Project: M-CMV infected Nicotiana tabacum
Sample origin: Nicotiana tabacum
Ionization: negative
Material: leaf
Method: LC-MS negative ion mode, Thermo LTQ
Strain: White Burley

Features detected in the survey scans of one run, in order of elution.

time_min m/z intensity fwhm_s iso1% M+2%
5.73 264.3 3.3e3 4 - -
5.73 642.0 1.9e3 3 - -
5.73 928.2 1.6e3 2 - -
5.73 947.4 1.5e3 7 - -
5.73 973.3 1.0e3 5 - -
5.73 268.3 7.2e2 3 - -
5.73 755.6 2.7e3 2 - -
5.73 434.6 1.5e3 3 - -
5.73 728.8 1.5e3 1 - -
5.73 997.0 1.3e3 4 - -
5.74 796.3 3.5e3 3 - -
5.74 655.6 3.4e3 10 - -
5.74 603.5 2.7e3 3 - -
5.74 505.6 2.7e3 3 - -
5.74 682.2 2.5e3 1 - -
5.74 152.1 2.4e3 3 - -
5.74 484.6 2.3e3 3 - -
5.74 696.4 2.2e3 3 - -
5.74 911.5 2.0e3 5 - -
5.74 858.8 1.7e3 4 - -
5.74 485.5 1.6e3 11 - -
5.74 387.5 1.6e3 5 - -
5.74 921.4 1.4e3 8 - -
5.74 984.4 1.2e3 6 - -
5.74 296.5 1.2e3 4 - -
5.75 599.4 3.6e3 3 - -
5.75 838.4 2.5e3 3 - -
5.75 611.8 2.4e3 3 - -
5.75 980.6 1.5e3 3 - -
5.75 521.6 9.3e2 3 - -
5.75 233.3 2.9e3 3 - -
5.75 535.6 2.7e3 6 - -
5.75 920.0 1.9e3 2 - -
5.75 903.7 1.7e3 3 - -
5.75 125.0 1.7e3 16 - -
5.75 181.2 1.1e3 7 - -
5.75 657.9 9.3e2 3 - -
5.75 132.1 8.4e2 3 - -
5.76 425.5 2.5e3 3 - -
5.76 904.7 2.5e3 3 - -
5.76 298.7 1.1e3 3 - -
5.76 491.4 8.3e2 2 - -
5.77 811.6 3.5e3 5 68 -
5.77 615.2 3.3e3 2 - -
5.77 687.3 3.3e3 3 - -
5.77 381.3 2.6e3 2 - -
5.77 905.7 2.4e3 3 - -
5.77 610.2 2.1e3 3 - -
5.77 368.5 2.0e3 3 - -
5.77 538.6 1.5e3 6 - -
5.77 168.2 1.3e3 4 - -
5.77 628.7 7.7e2 4 - -
5.78 372.7 3.6e3 4 - -
5.78 853.7 3.6e3 5 68 -
5.78 814.8 2.9e3 3 - -
5.78 353.2 2.9e3 7 - -
5.78 371.4 2.0e3 3 - -
5.78 930.6 1.2e3 2 - -
5.78 624.9 9.2e2 3 - -
5.78 565.5 8.5e2 4 - -
5.78 170.3 7.3e2 3 - -
5.78 355.4 3.6e3 3 - -
5.78 409.4 2.9e3 8 - -
5.78 953.3 2.3e3 5 - -
5.78 965.4 1.9e3 7 84 -
5.78 474.5 1.6e3 7 - -
5.78 996.5 7.8e2 4 - -
5.79 822.7 2.7e3 8 73 -
5.79 229.1 2.7e3 3 - -
5.79 959.7 2.3e3 5 - -
5.79 994.4 1.9e3 3 - -
5.79 927.5 1.7e3 2 - -
5.79 903.0 1.7e3 12 - -
5.79 851.7 1.4e3 10 - -
5.79 547.6 1.2e3 5 - -
5.79 497.6 1.2e3 4 - -
5.79 191.2 7.8e2 5 - -
5.80 640.7 3.6e3 1 - -
5.80 735.7 3.3e3 14 - -
5.80 709.8 3.0e3 6 58 -
5.80 819.9 2.2e3 5 - -
5.80 451.6 2.0e3 3 - -
5.80 623.8 2.0e3 9 - -
5.80 679.6 1.8e3 2 - -
5.80 259.4 1.8e3 3 - -
5.80 961.7 1.7e3 6 - -
5.80 291.4 1.5e3 2 - -
5.80 983.5 1.4e3 5 - -
5.80 438.5 1.3e3 11 - -
5.80 407.7 1.2e3 4 - -
5.80 189.2 1.2e3 4 - -
5.80 382.5 9.3e2 5 - -
5.80 982.4 9.3e2 4 - -
5.80 85.0 7.4e2 4 - -
5.81 709.0 3.4e3 5 - -
5.81 683.5 3.1e3 2 41 -
5.81 242.4 2.9e3 5 - -
5.81 664.9 2.6e3 6 - -
5.81 837.9 2.5e3 2 - -
5.81 678.8 2.3e3 4 - -
